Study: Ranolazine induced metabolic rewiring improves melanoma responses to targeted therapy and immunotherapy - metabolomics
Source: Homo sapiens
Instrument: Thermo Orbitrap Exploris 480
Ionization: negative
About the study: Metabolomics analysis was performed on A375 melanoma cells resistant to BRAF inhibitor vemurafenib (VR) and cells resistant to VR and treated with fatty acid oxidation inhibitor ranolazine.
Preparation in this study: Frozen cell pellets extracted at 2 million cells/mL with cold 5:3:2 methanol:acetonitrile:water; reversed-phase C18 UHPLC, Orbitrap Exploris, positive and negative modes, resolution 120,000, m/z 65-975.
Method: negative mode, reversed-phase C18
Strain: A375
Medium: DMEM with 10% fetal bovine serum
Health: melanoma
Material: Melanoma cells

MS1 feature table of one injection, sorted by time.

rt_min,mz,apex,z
0.20,121.030,2.7e5,-
0.20,143.108,2.0e5,-
0.20,117.929,1.2e5,1
0.20,98.025,2.8e5,-
0.21,115.040,2.4e5,-
0.21,96.970,1.8e5,-
0.22,96.960,8.9e4,-
0.22,127.001,2.5e5,-
0.22,188.972,1.1e5,-
0.24,87.009,2.1e5,-
0.25,74.025,3.7e5,-
0.25,98.025,2.9e5,-
0.25,187.010,1.2e5,-
0.26,143.108,2.0e5,-
0.27,74.025,3.7e5,-
0.27,87.009,2.1e5,-
0.27,96.970,1.4e5,-
0.27,117.929,1.1e5,-
0.27,174.992,1.5e5,1
0.27,96.960,9.0e4,-
0.27,127.040,8.5e4,-
0.28,227.401,4.9e4,-
0.29,115.040,2.5e5,-
0.29,87.045,1.4e5,-
0.30,74.025,3.7e5,-
0.31,127.001,2.6e5,-
0.32,218.006,6.0e4,1
0.32,236.977,5.9e4,-
0.33,74.025,3.6e5,1
0.33,115.040,2.3e5,-
0.34,112.986,1.2e5,-
0.34,87.009,2.1e5,-
0.34,96.960,9.3e4,-
0.34,98.025,3.2e5,-
0.35,96.970,1.4e5,-
0.37,127.001,2.4e5,1
0.37,188.972,8.9e4,-
0.38,141.017,5.5e5,-
0.38,127.001,2.2e5,1
0.38,143.108,2.1e5,-
0.39,217.003,6.8e5,-
0.39,145.963,1.7e5,-
0.39,96.970,1.3e5,-
0.40,115.040,2.4e5,-
0.40,174.955,1.1e5,-
0.41,157.087,1.7e5,-
0.42,115.040,2.4e5,-
0.42,171.139,1.5e5,-
0.43,747.518,2.6e5,1
0.43,885.550,2.6e5,1
0.43,127.001,2.4e5,-
0.43,87.009,2.1e5,-
0.43,177.968,2.0e5,-
0.43,788.545,1.2e5,1
0.43,417.322,9.7e4,1
0.43,773.534,7.8e4,1
0.43,775.550,7.2e4,1
0.43,836.544,5.7e4,1
0.43,750.545,5.0e4,1
0.43,141.017,5.7e5,-
0.43,742.540,5.0e4,1
0.44,227.399,5.4e4,-
0.45,121.030,2.4e5,-
0.46,115.040,2.3e5,-
0.46,143.108,2.3e5,-
0.47,145.963,1.6e5,-
0.47,222.956,5.1e4,-
0.47,117.929,1.1e5,-
0.48,236.971,3.4e5,-
0.48,86.025,2.6e5,-
0.48,238.969,5.3e4,-
0.48,96.970,1.5e5,-
0.48,220.960,1.3e5,-
0.49,87.009,2.2e5,-
0.49,74.025,3.7e5,-
0.50,112.986,1.3e5,-
0.52,134.895,1.6e5,-
0.52,176.970,5.7e4,-
0.52,74.025,3.6e5,-
0.52,194.906,2.6e5,-
0.52,96.970,2.2e5,-
0.53,121.030,2.6e5,-
0.53,527.971,2.2e5,1
0.53,504.943,1.7e5,-
0.53,101.061,1.5e5,-
0.53,268.445,1.4e5,-
0.53,216.854,1.4e5,-
0.53,127.040,9.3e4,-
0.53,74.025,4.1e5,-
0.53,320.062,3.9e5,-
0.53,113.024,1.7e5,-
0.53,302.052,1.7e5,-
0.53,183.996,1.7e5,-
0.53,561.908,1.2e5,-
0.53,622.927,1.2e5,1
0.54,96.960,2.5e5,-
0.54,562.906,1.3e5,1
0.54,103.004,9.5e4,-
0.54,215.982,7.3e4,-
0.54,134.047,6.0e4,-
0.54,282.447,5.6e4,-
0.54,263.475,5.3e4,-
0.54,280.949,6.6e5,2
0.54,269.436,3.6e5,-
0.54,87.009,2.6e5,-
0.54,288.947,2.4e5,-
0.54,129.056,2.3e5,-
0.54,143.108,2.0e5,-
0.54,506.055,1.0e5,-
0.54,438.914,8.5e4,-
0.54,374.943,7.5e4,-
0.54,432.971,5.5e4,-
0.54,488.045,5.4e4,-
0.55,86.025,2.4e5,-
0.55,208.974,1.3e5,-
0.55,450.947,1.1e5,-
0.55,252.486,9.3e4,-
0.55,360.971,3.9e5,-
0.55,289.010,2.5e5,2
0.55,113.036,1.9e5,-
0.55,129.092,1.6e5,-
0.55,85.030,1.2e5,-
0.55,116.035,1.1e5,-
0.55,92.025,1.1e5,-
0.55,99.009,8.8e4,-
0.55,546.964,6.0e4,-
0.56,579.027,5.8e5,1
0.56,268.937,4.4e5,-
0.56,98.025,3.8e5,-
0.56,206.968,2.8e5,-
0.56,157.087,2.0e5,-
0.56,269.934,1.7e5,-
0.56,742.069,1.6e5,1
0.56,621.929,1.6e5,-
0.56,109.041,1.5e5,-
0.56,319.007,1.3e5,-
0.56,628.056,1.3e5,-
0.56,232.940,9.3e4,-
0.56,577.903,8.4e4,-
0.56,267.900,8.2e4,-
0.56,307.958,7.8e4,-
0.56,246.939,7.2e4,-
0.56,273.966,7.0e4,-
0.56,301.924,6.6e4,-
0.56,240.977,6.6e4,-
0.56,394.908,6.4e4,-
0.56,308.956,6.4e4,-
0.56,296.999,5.9e4,-
0.56,380.015,5.5e4,-
0.56,579.899,5.5e4,-
0.56,607.078,6.8e5,-
0.56,368.999,6.8e5,-
0.56,402.011,6.3e5,1
0.56,288.448,3.6e5,-
0.56,268.916,3.6e5,1
0.56,613.140,2.9e5,-
0.56,611.145,2.8e5,-
0.56,121.030,2.7e5,-
0.56,377.013,2.7e5,-
0.56,524.982,2.6e5,-
0.56,353.004,2.6e5,-
0.56,334.958,2.2e5,-
0.56,285.911,2.1e5,1
0.56,87.045,1.7e5,-
0.56,289.445,1.6e5,-
0.56,67.342,1.6e5,-
0.56,461.010,1.5e5,-
0.56,306.961,1.4e5,-
0.56,418.955,1.2e5,-
0.56,359.002,1.0e5,-
0.56,175.999,1.0e5,-
0.56,268.943,9.8e4,2
0.56,587.030,9.4e4,-
0.56,465.982,8.8e4,-
0.56,678.985,8.8e4,-
0.56,598.902,8.0e4,-
0.56,599.900,6.2e4,-
0.56,306.067,5.8e4,-
0.56,360.034,5.2e4,-
0.56,222.911,5.0e4,-
0.57,305.069,6.1e5,2
0.57,210.029,5.0e5,1
0.57,308.978,2.1e5,-
0.57,159.985,1.2e5,-
0.57,282.020,9.6e4,-
0.57,199.001,8.0e4,-
0.57,328.937,7.4e4,-
0.57,497.937,6.8e4,-
0.57,289.961,6.3e4,-
0.57,286.910,5.3e4,-
0.57,668.954,5.3e4,-
0.57,539.879,5.2e4,-
0.57,148.965,5.1e4,-
0.57,75.009,6.4e5,-
0.57,521.983,6.0e5,-
0.57,442.017,5.8e5,1
0.57,264.943,3.2e5,-
0.57,115.040,2.8e5,-
0.57,336.973,1.8e5,-
0.57,337.436,9.9e4,-
0.57,304.945,9.9e4,-
0.57,303.536,9.5e4,-
0.57,388.945,6.6e4,-
0.57,535.037,6.0e4,-
0.57,65.999,5.8e4,-
0.57,229.047,5.5e4,-
0.57,248.974,5.1e4,-
0.57,101.024,3.6e5,-
0.57,174.947,3.4e5,-
0.57,458.948,1.2e5,-
0.57,212.910,1.2e5,-
0.57,445.016,1.1e5,-
0.57,178.973,1.1e5,-
0.57,382.888,8.3e4,-
0.57,370.003,6.3e4,-
0.57,401.016,5.7e4,-
0.57,602.921,5.6e4,-
0.57,91.030,5.1e4,-
0.58,354.984,4.2e5,1
0.58,183.996,2.5e5,-
0.58,329.938,1.8e5,-
0.58,318.424,1.7e5,-
0.58,213.908,1.4e5,-
0.58,313.079,1.2e5,-
0.58,415.005,1.9e5,-
0.58,579.954,1.6e5,-
0.58,567.053,1.3e5,-
0.58,556.925,1.2e5,-
0.58,522.987,1.0e5,-
0.58,182.970,6.7e4,-
0.59,196.951,5.2e5,-
0.59,405.982,2.9e5,-
0.59,308.005,2.5e5,-
0.59,194.937,6.7e5,-
0.59,534.943,3.5e5,-
0.59,372.994,3.3e5,-
0.59,704.052,1.3e5,-
0.59,601.936,8.9e4,-
0.60,380.939,6.0e5,-
0.60,194.940,5.5e5,-
0.60,566.051,4.3e5,-
0.60,230.991,3.2e5,-
0.60,580.938,2.2e5,-
0.60,503.959,1.8e5,-
0.60,161.046,1.5e5,-
0.60,138.980,1.4e5,-
0.60,288.997,1.4e5,-
0.60,247.057,1.2e5,-
0.60,303.084,1.1e5,-
0.60,212.981,1.1e5,-
0.60,619.960,1.0e5,-
0.60,145.014,6.0e5,-
0.60,454.976,3.2e5,-
0.60,608.080,2.0e5,-
0.60,459.031,1.9e5,-
0.60,211.001,8.7e4,-
0.61,364.944,5.4e5,-
0.61,147.030,4.1e5,-
0.61,193.024,3.8e5,-
0.61,129.019,3.2e5,-
0.61,544.797,2.8e5,-
0.61,114.020,2.5e5,-
0.61,197.895,2.1e5,-
0.61,387.010,2.1e5,-
0.61,632.919,2.0e5,-
0.61,236.957,1.4e5,-
0.61,319.044,7.6e4,-
0.61,268.983,3.1e5,-
0.61,71.014,2.7e5,-
0.61,130.051,2.2e5,-
0.61,588.075,2.1e5,-
0.61,293.928,1.9e5,-
0.61,468.992,1.7e5,-
0.61,644.769,1.4e5,-
0.61,173.009,5.7e5,-
0.61,782.808,3.4e5,-
0.61,142.975,2.2e5,-
0.61,276.021,1.6e5,-
0.61,414.846,1.5e5,-
0.61,384.820,1.2e5,-
0.62,287.841,3.3e5,-
0.62,300.049,2.7e5,-
0.62,701.942,2.3e5,-
0.62,260.026,2.2e5,-
0.62,333.059,2.2e5,-
0.62,671.943,2.1e5,-
0.62,241.012,1.6e5,-
0.62,160.061,1.4e5,-
0.62,371.015,6.0e5,-
0.62,447.818,5.8e5,-
0.62,171.006,5.4e5,-
0.62,642.774,4.8e5,-
0.62,573.966,3.7e5,-
0.62,526.824,3.4e5,-
0.62,178.884,3.3e5,-
0.62,230.007,2.9e5,-
0.62,225.841,2.8e5,-
0.62,512.823,2.7e5,-
0.62,135.895,2.6e5,-
0.62,88.988,2.6e5,-
0.62,392.904,2.3e5,-
0.62,545.795,2.2e5,-
0.62,334.880,2.1e5,-
0.62,385.818,1.9e5,-
0.62,490.881,1.0e5,-
0.63,280.036,5.0e5,-
0.63,475.990,4.7e5,-
0.63,424.966,4.3e5,-
0.63,102.056,3.1e5,-
0.63,448.816,3.0e5,-
0.63,378.013,2.9e5,-
0.63,203.087,1.5e5,-
0.63,597.885,1.3e5,-
0.63,296.895,4.2e5,-
0.63,188.866,3.0e5,-
0.63,168.043,2.1e5,-
0.63,73.030,2.0e5,-
0.64,204.004,6.0e5,-
0.64,167.834,4.6e5,-
0.65,530.653,6.9e5,-
0.65,472.694,5.6e5,-
0.65,524.662,5.2e5,-
0.65,238.863,2.7e5,-
0.65,80.975,5.4e5,-
0.65,110.899,5.0e5,-
0.65,448.715,4.3e5,-
0.66,104.035,2.8e5,-
0.66,538.855,6.8e5,-
0.66,466.880,6.2e5,-
0.66,184.960,5.1e5,-
0.66,464.883,4.8e5,-
0.66,103.952,2.7e5,-
0.66,312.903,2.4e5,-
0.66,246.895,2.0e5,-
0.66,490.925,6.9e5,-
0.66,572.928,6.6e5,-
0.66,200.973,6.4e5,-
0.66,200.054,6.0e5,-
0.66,644.902,6.0e5,-
0.66,252.947,5.1e5,-
0.66,246.960,4.8e5,-
0.66,118.051,4.8e5,-
0.66,200.955,4.7e5,-
0.66,408.904,4.7e5,-
0.66,630.886,4.0e5,-
0.66,176.010,3.9e5,-
0.66,726.906,3.8e5,-
0.66,342.931,3.8e5,-
0.66,702.861,3.6e5,-
0.66,700.864,3.2e5,-
0.66,618.860,3.2e5,-
0.66,490.907,3.1e5,-
0.66,170.044,3.0e5,-
0.66,342.913,3.0e5,-
0.66,482.893,2.7e5,-
0.66,784.864,2.7e5,-
0.66,254.926,2.6e5,-
0.66,298.932,2.5e5,-
0.66,262.976,2.4e5,-
0.66,438.911,2.3e5,-
0.66,380.953,2.2e5,-
0.66,562.882,2.2e5,-
0.66,85.004,2.2e5,-
0.66,712.889,2.1e5,-
0.66,556.915,2.1e5,-
0.66,71.014,1.9e5,-
0.66,506.920,1.6e5,-
0.67,350.945,6.9e5,-
0.67,514.969,6.1e5,-
0.67,642.905,5.9e5,-
0.67,75.009,5.7e5,-
0.67,432.948,5.7e5,-
0.67,652.934,5.6e5,-
0.67,586.926,5.3e5,-
0.67,748.952,5.3e5,-
0.67,378.956,5.2e5,-
0.67,498.957,4.9e5,-
0.67,668.947,4.8e5,-
0.67,724.908,4.7e5,-
0.67,436.914,4.5e5,-
0.67,504.923,4.4e5,-
0.67,600.921,4.1e5,-
0.67,88.040,4.1e5,-
0.67,217.048,3.9e5,-
0.67,750.949,3.8e5,-
0.67,654.931,3.7e5,-
0.67,518.918,3.5e5,-
0.67,628.890,3.2e5,-
0.67,528.947,3.1e5,-
0.67,424.917,2.8e5,-
0.67,186.957,2.7e5,-
0.67,734.937,2.7e5,-
0.67,364.940,2.5e5,-
0.67,282.057,1.9e5,-
0.67,380.935,1.8e5,-
0.67,99.020,1.8e5,-
0.67,506.938,1.7e5,-
0.67,530.944,1.5e5,-
0.67,416.953,6.8e5,-
0.67,460.959,5.6e5,-
